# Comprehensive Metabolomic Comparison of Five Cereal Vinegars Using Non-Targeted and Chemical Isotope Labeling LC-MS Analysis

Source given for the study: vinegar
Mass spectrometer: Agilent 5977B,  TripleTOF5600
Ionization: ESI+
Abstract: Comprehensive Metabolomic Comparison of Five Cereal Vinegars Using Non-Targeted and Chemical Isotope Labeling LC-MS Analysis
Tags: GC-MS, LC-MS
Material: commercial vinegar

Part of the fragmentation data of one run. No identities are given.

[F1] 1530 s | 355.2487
67.0555 162, 73.0507 186, 81.0742 53, 91.0529 151, 135.1146 184, 165.0736 76, 182.0797 160, 250.9640 782, 266.9985 1000, 277.1978 66, 277.2190 197

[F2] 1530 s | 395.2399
69.0456 223, 192.9931 249, 335.2267 1000

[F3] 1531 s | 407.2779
128.8912 11, 347.2548 340, 407.2756 1000

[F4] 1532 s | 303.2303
55.9379 57, 91.0565 180, 92.0632 109, 95.0890 147, 109.0257 158, 118.0770 164, 129.0652 215, 143.0917 181, 144.0890 340, 146.0979 137, 200.0988 53, 201.1152 616, 215.1176 83, 257.1797 1000

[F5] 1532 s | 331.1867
80.9752 188, 93.0697 84, 98.9847 1000, 139.0501 39, 140.8913 39, 151.9778 40, 176.9886 146, 217.8550 64, 230.8870 99, 267.0367 110, 278.2152 91, 285.0276 110, 313.0341 273, 331.1851 233

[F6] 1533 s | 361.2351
140.9147 47, 152.0648 49, 172.8562 35, 264.8183 65, 279.2366 22, 361.2332 1000

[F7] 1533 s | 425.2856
97.9632 19, 337.2331 140, 365.1848 75, 425.2870 1000

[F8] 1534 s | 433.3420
83.0843 65, 142.1209 171, 149.0311 87, 161.0975 364, 253.1083 228, 346.2848 1000

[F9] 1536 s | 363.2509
144.9968 115, 345.1840 178, 363.2492 1000

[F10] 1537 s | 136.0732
51.0250 52, 65.0410 589, 68.9814 273, 72.9378 374, 77.0389 288, 78.0385 65, 91.0536 418, 93.0578 563, 109.0090 762, 120.0776 1000

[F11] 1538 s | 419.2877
71.0851 208, 85.0999 50, 121.0320 60, 147.0795 66, 149.0195 1000, 293.2004 141, 323.1967 221, 359.2158 78, 359.2358 156

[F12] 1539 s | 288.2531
58.0663 34, 67.0563 110, 73.0301 115, 86.0561 64, 86.0658 125, 102.0543 367, 116.0690 1000, 140.9864 160, 144.8698 216, 172.8579 699, 200.8611 127, 210.2168 432, 210.2335 101

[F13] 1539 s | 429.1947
70.9616 58, 223.0378 44, 225.0529 44, 239.0728 181, 283.1151 49, 321.1463 140, 329.1214 35, 333.1476 249, 349.1425 118, 349.1662 55, 351.1585 603, 369.1722 1000, 384.1423 115, 429.1934 131

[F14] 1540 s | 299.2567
55.0553 43, 57.0723 36, 109.1008 78, 156.8820 117, 193.0002 181, 204.9963 53, 208.0343 54, 209.0323 179, 250.9848 590, 250.9968 91, 266.0172 152, 267.0137 263, 267.0316 94, 283.0503 1000

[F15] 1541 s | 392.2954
67.0573 95, 81.0718 69, 95.0852 81, 133.1001 56, 147.1148 48, 149.0228 330, 149.1301 65, 150.0280 145, 173.1356 66, 243.2090 73, 261.2232 139, 279.2303 1000, 297.2388 306, 315.2701 49

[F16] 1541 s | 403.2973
55.0580 118, 65.0436 145, 81.0682 36, 91.0553 152, 92.0525 115, 198.8970 56, 240.0826 93, 276.0412 199, 385.0818 78, 385.3311 78, 403.3008 1000

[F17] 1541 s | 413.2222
189.0152 59, 223.1006 180, 237.0729 53, 301.1353 358, 301.1559 90, 317.1760 153, 321.0065 31, 335.1750 94, 335.1955 189, 353.2013 1000, 371.2057 132, 413.2176 87

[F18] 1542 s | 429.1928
151.0199 97, 184.8468 107, 225.0562 221, 239.0760 228, 285.1324 100, 321.1579 35, 331.1228 107, 333.1431 215, 341.0087 109, 349.1597 74, 351.1610 699, 369.1736 1000

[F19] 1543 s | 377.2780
149.0237 1000, 160.9892 761, 259.0875 964, 295.1974 343

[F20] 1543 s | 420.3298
71.0894 43, 79.0570 136, 95.0877 99, 149.0217 566, 150.0215 290, 150.0333 187, 155.1115 63, 259.1454 164, 279.2318 1000, 297.2438 351, 323.1958 183, 339.2584 145, 359.2149 386, 360.2271 580

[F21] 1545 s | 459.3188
178.0840 34, 223.0980 39, 317.1827 149, 335.1953 273, 346.2652 127, 346.2898 170, 353.2001 1000, 413.2175 542, 441.3513 163, 441.3691 54, 459.3143 115

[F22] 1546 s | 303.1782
69.0702 105, 111.0592 100, 128.0589 142, 129.0638 143, 143.0800 188, 146.0993 114, 173.1163 83, 188.1100 259, 200.1139 89, 201.1104 134, 256.1590 151, 256.1713 302, 257.1708 1000, 303.1736 110

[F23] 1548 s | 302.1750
82.0678 31, 110.0616 87, 128.0608 92, 143.0872 113, 160.1192 24, 172.0869 55, 172.1119 112, 173.0752 35, 188.1088 300, 200.1059 291, 217.0520 25, 228.1787 80, 256.1679 1000, 302.1794 86

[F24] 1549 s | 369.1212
81.0667 44, 149.0232 298, 151.0205 60, 152.9064 60, 238.9929 1000, 240.8389 76, 333.2227 178

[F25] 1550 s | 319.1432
56.9691 90, 84.9623 1000, 91.0586 114, 140.9182 425, 159.8569 603, 186.9201 489, 198.9556 673, 199.1468 673, 255.1198 381

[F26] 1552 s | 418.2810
81.0683 133, 137.1293 112, 237.1499 147, 277.2046 1000, 277.2264 159, 295.2320 655, 337.2359 350, 353.9174 718, 355.2475 539

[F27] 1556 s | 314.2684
57.0703 41, 60.0475 378, 60.0562 126, 81.0692 146, 92.0585 364, 126.9415 122, 156.8961 136, 188.9086 75, 198.9185 76, 200.8559 77, 265.0090 353, 265.0301 265, 281.0383 455, 281.0524 1000

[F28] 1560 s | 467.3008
79.0572 264, 81.0701 238, 95.0514 48, 107.0886 205, 109.0669 688, 135.0827 307, 209.1870 143, 305.2371 173, 305.2593 289, 323.2578 713, 365.2595 695, 467.3035 1000

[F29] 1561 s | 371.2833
73.0486 305, 129.0533 62, 133.0126 46, 178.9644 50, 207.0319 60, 222.9382 86, 248.9877 173, 250.9676 506, 265.0220 136, 266.9991 1000, 268.9810 66, 281.0482 205, 285.0069 40, 355.0695 376

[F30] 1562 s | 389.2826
73.0474 170, 207.0364 138, 223.9324 194, 248.9905 108, 250.9727 152, 251.9590 156, 251.9732 212, 267.0010 636, 268.0004 1000, 282.0500 143, 286.0229 93, 356.0667 700, 356.0855 269, 372.1205 82

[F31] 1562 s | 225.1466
56.9750 31, 79.0560 73, 120.9940 124, 140.0541 121, 162.9492 78, 164.9636 276, 166.0747 79, 168.0712 199, 168.0831 53, 183.0838 111, 192.9994 921, 208.0293 177, 209.0289 1000, 211.0301 89

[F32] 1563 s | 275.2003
55.9372 99, 72.9384 176, 77.0403 116, 88.0792 93, 95.0058 97, 128.9458 117, 156.8997 374, 174.0560 131, 192.9364 184, 201.0454 433, 202.0476 1000, 257.1710 213, 257.2564 106, 257.2739 213

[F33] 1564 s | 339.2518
111.0761 107, 251.9432 121, 339.2498 1000

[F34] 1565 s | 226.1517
54.9522 87, 56.9655 315, 72.9353 100, 79.0634 104, 84.0835 108, 156.8895 997, 162.0877 299, 168.0756 799, 181.0803 316, 184.8821 240, 192.9989 163, 193.9874 507, 194.0070 245, 210.0358 1000

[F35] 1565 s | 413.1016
171.0014 79, 189.0166 188, 194.9881 42, 244.8149 71, 279.2399 51, 294.0550 52, 301.1395 1000, 355.2030 143

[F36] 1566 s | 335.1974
69.0724 124, 80.0490 119, 94.0694 31, 108.0484 26, 136.1093 545, 146.0940 412, 149.0231 191, 156.8935 60, 164.1080 1000, 178.9984 65, 192.1043 104, 307.2003 141

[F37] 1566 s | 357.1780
73.0486 37, 84.9597 23, 87.0427 47, 115.0403 183, 131.0036 25, 142.9778 26, 183.0561 29, 224.9343 33, 227.0367 33, 250.9842 46, 268.9863 36, 269.0003 101, 341.0081 54, 357.1794 1000

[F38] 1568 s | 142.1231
55.0558 114, 55.9367 848, 56.9440 1000, 56.9691 58, 68.0496 85, 71.9302 131, 72.9388 250, 96.0796 101, 97.9715 51, 100.9312 103

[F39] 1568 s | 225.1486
77.0430 231, 91.0555 57, 101.9500 97, 120.9988 66, 123.0837 106, 162.9518 199, 164.9806 62, 166.9769 232, 167.0696 370, 168.0757 511, 189.0239 66, 192.9988 896, 209.0296 1000, 211.0207 70

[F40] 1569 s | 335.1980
68.0519 44, 136.1123 248, 146.0943 193, 149.0215 162, 164.1061 1000, 192.1008 406, 307.1979 280, 335.2027 438

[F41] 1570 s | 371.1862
73.0486 281, 129.0551 54, 133.0135 38, 178.9633 47, 207.0305 40, 222.9357 77, 248.9873 160, 250.9670 452, 265.0193 133, 266.9991 1000, 268.9778 49, 281.0497 215, 285.0071 45, 355.0692 379

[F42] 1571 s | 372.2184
73.0485 381, 74.0506 106, 208.0329 80, 223.9420 118, 249.9935 88, 250.9655 207, 251.9669 478, 266.0192 158, 267.0000 432, 268.0004 1000, 269.9755 127, 282.0495 188, 355.1138 89, 356.0732 460

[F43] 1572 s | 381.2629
137.1150 53, 137.1306 13, 293.8962 19, 328.2674 115, 363.2926 21, 381.2591 1000

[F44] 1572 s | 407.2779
317.2127 136, 347.2529 165, 362.1396 19, 407.2776 1000

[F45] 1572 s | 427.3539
72.0784 35, 72.0874 52, 95.0827 20, 96.0436 40, 155.1121 127, 315.1136 36, 366.2929 639, 383.3323 120, 409.1940 124, 409.3268 165, 427.3502 1000

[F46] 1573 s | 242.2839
55.9337 350, 56.9685 101, 57.0725 311, 71.0832 113, 71.0887 226, 72.9370 1000, 79.0531 178, 97.9709 331, 98.9729 266, 130.1618 229, 141.9602 893, 172.8584 361, 196.9679 375, 200.8671 190

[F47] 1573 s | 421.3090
113.0940 113, 147.0814 162, 151.0710 109, 161.0957 90, 171.1091 93, 175.0727 235, 217.1214 79, 273.1852 147, 333.1458 130, 339.1979 197, 344.2735 99, 403.2905 322, 403.3030 1000, 421.3060 109

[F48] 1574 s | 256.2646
56.9649 35, 67.0544 154, 84.9593 173, 98.9778 47, 100.9532 142, 140.9202 335, 152.0612 174, 180.0828 252, 182.0987 190, 214.9059 276, 214.9221 1000, 228.1000 355

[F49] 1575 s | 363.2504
91.0578 10, 105.0775 11, 149.0248 50, 160.9891 48, 190.8708 23, 217.0503 166, 227.2016 33, 235.0712 42, 247.0936 17, 251.0737 17, 261.0399 158, 262.9246 26, 316.9720 39, 363.2466 1000

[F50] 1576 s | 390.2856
67.0566 150, 73.0452 93, 109.1009 196, 155.1061 640, 173.1252 74, 240.9385 88, 250.9784 201, 252.9617 113, 267.0096 212, 267.0215 138, 268.9869 240, 269.0002 554, 295.2298 478, 357.0656 1000

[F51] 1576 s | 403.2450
67.0552 56, 68.9999 71, 129.0209 78, 151.0596 84, 185.0836 70, 240.0788 80, 261.2235 55, 272.8913 170, 279.2362 178, 295.0868 147, 313.0855 91, 385.0611 135, 385.0841 344, 403.2424 1000

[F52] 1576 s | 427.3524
67.0570 83, 101.0772 131, 107.0833 135, 227.0387 98, 301.1406 340, 348.2902 366, 366.3018 1000, 367.1971 250, 383.3238 198

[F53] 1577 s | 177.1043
55.9357 641, 56.9444 141, 56.9666 237, 71.9304 435, 71.9567 235, 72.9376 1000, 77.0391 213, 82.9814 200, 84.9596 447, 89.9415 197, 96.9650 136, 98.9731 126, 112.9932 172, 117.9401 138

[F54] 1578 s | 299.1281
73.0501 129, 164.9660 112, 180.9967 78, 191.0034 80, 193.0059 217, 194.9755 73, 207.0156 133, 207.0297 67, 209.0417 167, 249.9810 128, 250.9874 761, 267.0205 331, 281.0537 136, 283.0484 1000

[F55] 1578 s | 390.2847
73.0513 175, 109.0989 71, 155.1072 245, 252.9637 287, 265.0142 98, 267.0015 144, 267.0242 144, 267.9965 151, 268.9976 500, 277.2113 234, 295.2263 151, 355.2505 136, 357.0676 1000, 373.0948 147

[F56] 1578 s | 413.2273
84.9600 37, 153.0608 66, 167.0334 86, 171.0041 166, 181.0566 54, 202.8940 38, 212.8244 78, 223.0627 120, 232.9078 41, 254.9659 85, 294.0475 46, 301.1432 1000, 335.1902 374, 353.2047 755

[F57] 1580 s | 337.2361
69.0345 60, 156.8826 45, 337.2399 1000

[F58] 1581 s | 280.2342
57.0712 20, 57.0766 22, 65.0421 29, 78.0454 45, 93.0307 43, 121.0300 118, 122.0332 73, 149.0237 1000, 150.0260 985, 156.8873 43, 172.0361 23, 174.0603 62, 201.0420 59, 202.0504 203

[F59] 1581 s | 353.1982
169.0550 178, 182.0921 184, 223.0983 102, 223.1072 306, 283.1631 460, 317.1756 243, 335.2019 1000

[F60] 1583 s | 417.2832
81.0706 43, 95.0904 93, 133.0996 221, 279.2292 1000

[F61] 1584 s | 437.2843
108.0455 132, 147.0980 309, 149.0251 414, 164.1064 598, 165.1149 218, 192.0944 235, 192.1030 1000

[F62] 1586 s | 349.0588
56.9676 117, 91.0570 1000, 149.0224 189, 233.1991 533, 272.9872 64, 303.1931 135

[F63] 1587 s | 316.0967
55.9384 413, 95.0842 317, 100.9345 294, 140.9138 386, 147.1218 315, 170.9162 510, 172.9861 342, 203.0024 417, 208.0282 375, 214.9218 1000, 228.9084 590, 240.0753 302, 275.0043 431, 283.0344 328

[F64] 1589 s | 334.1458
103.0535 89, 144.0817 93, 159.0280 49, 165.0664 56, 168.0838 88, 169.0841 57, 228.0917 218, 229.1452 51, 233.8307 59, 243.0989 60, 260.1287 141, 272.1026 330, 273.1006 128, 288.1382 1000

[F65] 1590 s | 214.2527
71.0869 19, 71.9515 76, 72.9390 201, 77.0461 39, 84.0848 82, 90.9084 160, 173.0120 59, 179.0730 60, 214.2514 1000

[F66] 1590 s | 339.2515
72.0827 31, 107.0870 12, 165.0224 31, 203.8502 69, 221.0661 72, 339.2476 1000

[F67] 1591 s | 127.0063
53.9395 247, 53.9462 330, 55.0177 56, 57.9381 399, 59.9328 463, 69.0744 124, 81.0355 270, 84.9621 1000, 85.9365 139, 108.0465 156

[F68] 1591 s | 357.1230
73.0505 43, 87.0416 95, 100.9315 153, 115.0424 600, 142.9817 456, 172.9860 134, 198.0120 214, 198.0278 572, 198.0400 644, 202.9997 579, 214.0318 780, 229.0485 231, 268.9961 1000

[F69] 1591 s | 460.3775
274.1681 25, 314.2741 106, 314.2903 237, 396.3674 89, 419.1129 61, 424.3643 123, 442.3660 1000, 442.4038 94, 460.3825 255

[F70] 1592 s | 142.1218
55.9374 761, 56.9434 1000, 68.9365 105, 72.9375 268, 80.9455 38, 100.9267 137

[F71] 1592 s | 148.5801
57.9350 98, 60.9872 34, 62.9513 102, 62.9832 68, 65.0416 1000, 72.9392 330, 76.0195 37, 79.0552 114, 83.9328 39, 89.9435 81, 93.0357 455, 121.0310 330, 127.0055 629

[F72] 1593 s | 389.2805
73.0479 269, 149.0517 128, 165.0757 68, 175.0775 70, 179.9615 94, 249.9912 194, 250.9662 139, 251.9720 195, 266.9898 373, 267.9960 1000, 282.0408 88, 356.0567 182, 356.0769 363, 356.0951 66

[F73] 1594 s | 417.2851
57.0730 33, 67.0555 36, 79.0521 39, 81.0707 112, 91.0955 42, 109.0971 23, 113.0934 106, 147.1197 160, 243.2013 34, 279.2208 134, 279.2363 1000, 297.2420 529

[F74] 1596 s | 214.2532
55.9369 95, 56.9679 108, 84.9610 132, 90.9010 30, 214.2497 1000

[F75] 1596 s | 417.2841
67.0573 186, 71.0899 68, 97.1025 119, 149.1312 196, 160.9684 102, 191.0286 166, 191.1359 167, 279.2141 134, 279.2278 1000, 279.2381 335, 295.0808 321, 297.2408 415, 311.8317 284, 385.0686 280

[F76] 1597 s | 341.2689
65.0410 148, 84.9599 193, 91.0560 325, 109.0661 232, 151.0543 241, 152.0625 1000, 165.0698 706, 181.0670 317, 215.0292 288, 228.0883 513, 229.0443 851, 247.0491 247, 247.0652 185, 265.0583 298

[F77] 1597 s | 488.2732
70.0657 287, 132.1017 48, 263.1392 1000, 272.9338 311, 323.1877 301, 377.1212 122, 381.9126 163, 401.0382 167

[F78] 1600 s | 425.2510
72.0833 113, 95.0801 29, 279.0349 33, 319.2208 105, 337.2364 1000, 338.2029 36, 348.2981 101, 365.1963 188, 365.2675 56, 365.3186 305, 389.3216 58, 425.2504 549

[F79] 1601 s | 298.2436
73.0474 37, 74.0513 56, 163.9715 28, 191.9992 90, 208.0249 156, 249.9915 530, 266.0187 705, 282.0530 1000

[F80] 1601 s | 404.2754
79.0571 48, 129.0626 92, 149.0981 99, 150.9675 66, 160.9925 103, 185.0768 73, 261.0443 131, 280.2442 1000, 298.2502 140, 340.2468 299, 363.0897 103, 363.1220 103, 404.2718 217

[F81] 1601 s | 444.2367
313.1328 23, 342.1707 24, 358.1252 25, 386.1795 103, 387.1466 155, 403.0851 26, 416.2045 1000

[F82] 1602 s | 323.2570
67.0574 232, 71.0898 374, 91.0557 106, 110.9756 117, 121.0955 244, 127.0083 250, 135.1129 1000, 161.0911 141, 277.2261 555

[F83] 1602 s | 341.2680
77.0413 166, 91.0563 270, 151.0551 230, 152.0612 785, 153.0713 339, 165.0730 608, 167.0845 157, 168.0546 197, 181.0651 254, 215.0231 665, 228.1010 687, 229.0408 1000, 247.0513 191, 265.0635 352

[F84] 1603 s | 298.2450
73.0518 106, 74.0464 71, 84.9560 76, 192.0028 210, 192.9821 38, 193.9813 38, 205.0122 157, 208.0296 317, 249.9876 1000, 266.0151 628, 282.0477 762

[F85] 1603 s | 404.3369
81.0697 746, 82.0748 309, 129.0690 689, 131.0834 252, 131.1197 504, 157.0913 690, 175.0766 292, 175.1037 226, 261.0438 534, 280.2375 1000, 314.1069 293, 363.1101 315, 386.0729 325, 404.3387 332

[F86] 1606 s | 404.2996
114.0909 119, 147.0365 123, 163.0773 104, 174.1358 80, 175.0701 81, 175.1093 81, 203.1103 174, 261.0418 131, 274.1820 101, 286.1068 103, 345.2595 377, 386.0619 120, 386.0827 80, 404.3030 1000

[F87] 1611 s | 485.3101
109.0640 544, 149.1351 254, 161.0919 529, 256.2662 1000

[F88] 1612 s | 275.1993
56.9461 146, 57.0697 59, 72.9479 99, 129.0666 176, 140.9128 230, 143.0627 93, 145.0955 93, 156.9604 146, 172.8596 102, 185.9542 159, 201.0413 165, 201.0541 250, 202.0480 1000, 257.2733 289

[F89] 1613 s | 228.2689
55.0605 120, 60.0846 1000, 67.0520 528, 67.0606 396, 79.0552 143, 95.0814 472, 100.9538 324, 145.9246 780

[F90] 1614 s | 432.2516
83.0488 21, 175.0168 370, 227.0491 38, 231.0780 64, 275.0702 73, 331.1307 1000, 331.1632 21, 387.1957 557, 387.2465 38, 432.2536 64

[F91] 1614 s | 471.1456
194.9505 225, 212.9654 34, 325.0710 83, 325.0793 249, 325.0871 42, 425.1317 237, 425.1497 71, 443.1605 48, 471.1477 1000
